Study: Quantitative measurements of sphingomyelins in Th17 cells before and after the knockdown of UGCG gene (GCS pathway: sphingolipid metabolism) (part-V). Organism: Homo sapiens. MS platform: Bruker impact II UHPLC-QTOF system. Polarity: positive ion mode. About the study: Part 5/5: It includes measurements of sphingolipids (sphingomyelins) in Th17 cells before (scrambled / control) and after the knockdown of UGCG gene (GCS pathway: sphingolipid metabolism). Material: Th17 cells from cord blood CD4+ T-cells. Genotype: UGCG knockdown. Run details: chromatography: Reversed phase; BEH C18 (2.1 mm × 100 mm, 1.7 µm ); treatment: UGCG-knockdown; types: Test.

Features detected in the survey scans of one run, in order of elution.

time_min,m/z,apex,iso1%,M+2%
3.29,674.458,2.3e3,37,18
3.29,598.448,2.0e3,39,-
3.29,642.474,1.7e3,53,-
3.29,425.283,1.1e3,-,-
3.29,991.488,8.0e2,90,-
3.30,353.349,2.5e3,29,-
3.30,679.414,2.0e3,35,-
3.30,694.516,1.1e3,51,-
3.30,564.360,9.5e2,-,-
3.31,480.305,3.7e3,36,-
3.31,420.328,3.5e3,-,-
3.31,622.403,1.4e3,46,-
3.31,290.274,9.3e2,-,-
3.31,403.303,7.9e2,-,-
3.32,538.346,2.2e3,24,-
3.32,228.983,8.7e2,-,-
3.32,471.283,8.7e2,-,-
3.33,351.248,7.6e2,-,-
3.33,315.250,5.1e3,20,-
3.33,311.253,2.3e3,-,-
3.33,337.231,2.1e3,-,-
3.33,480.340,1.6e3,42,-
3.33,367.221,9.4e2,-,-
3.33,306.297,9.2e2,-,-
3.33,259.187,9.1e2,-,-
3.34,289.271,4.9e3,-,-
3.34,554.422,2.4e3,38,-
3.34,353.206,2.2e3,21,-
3.34,723.538,1.6e3,52,-
3.34,443.331,1.2e3,-,-
3.34,389.264,1.0e3,-,-
3.34,241.177,9.9e2,-,-
3.35,327.226,1.4e3,-,-
3.35,239.146,1.3e3,-,-
3.35,242.878,1.1e3,-,-
3.35,723.382,8.8e2,35,-
3.36,510.396,3.9e3,25,-
3.36,421.348,2.2e3,-,-
3.36,521.380,1.3e3,40,-
3.38,466.370,4.2e3,30,-
3.38,477.354,1.4e3,47,-
3.38,499.367,1.2e3,48,-
3.38,399.305,9.0e2,-,-
3.38,357.200,8.4e2,-,-
3.38,636.418,3.1e3,39,-
3.38,405.317,1.3e3,37,-
3.38,871.433,9.4e2,68,-
3.38,351.326,7.6e2,-,-
3.38,577.201,7.4e2,-,-
3.39,333.297,5.1e3,28,-
3.39,422.344,3.0e3,30,-
3.39,373.174,1.3e3,-,-
3.39,355.279,1.0e3,-,-
3.39,393.236,8.1e2,-,-
3.39,753.059,7.5e2,62,-
3.40,361.291,1.4e3,-,-
3.40,652.448,1.4e3,-,-
3.40,507.097,1.0e3,-,-
3.40,326.247,9.0e2,-,-
3.40,335.218,8.9e2,-,-
3.41,350.323,3.1e3,-,-
3.41,583.320,1.0e3,44,-
3.41,383.273,9.8e2,-,-
3.41,892.650,8.7e2,80,-
3.42,485.263,1.5e3,-,-
3.42,433.328,1.2e3,54,-
3.42,455.342,1.1e3,71,-
3.42,460.277,7.4e2,-,-
3.43,717.549,8.9e2,-,-
3.43,752.557,7.7e2,-,-
3.44,848.623,1.5e3,47,-
3.44,508.372,9.9e2,-,-
3.44,312.359,3.1e3,30,-
3.44,365.757,2.0e3,52,-
3.44,358.749,1.1e3,-,-
3.44,511.143,1.0e3,-,-
3.44,344.312,9.6e2,-,-
3.44,317.265,8.8e2,-,-
3.44,473.202,7.9e2,-,-
3.44,346.059,7.5e2,-,-
3.45,411.266,2.9e3,-,-
3.45,804.598,2.6e3,39,16
3.45,468.289,1.7e3,44,-
3.45,504.230,1.4e3,-,-
3.45,471.203,1.4e3,-,-
3.45,339.247,8.0e2,-,-
3.46,738.524,3.7e3,-,-
3.46,1066.771,3.2e3,71,35
3.46,372.269,3.2e3,31,-
3.46,430.177,2.2e3,31,50
3.46,754.497,2.2e3,-,-
3.46,311.291,1.9e3,28,-
3.46,427.240,1.6e3,-,-
3.46,531.487,1.5e3,50,-
3.46,775.445,1.4e3,68,68
3.46,1082.746,1.3e3,51,39
3.46,513.141,1.1e3,-,-
3.46,436.243,1.1e3,-,-
3.46,598.484,9.7e2,-,-
3.46,426.214,9.5e2,-,-
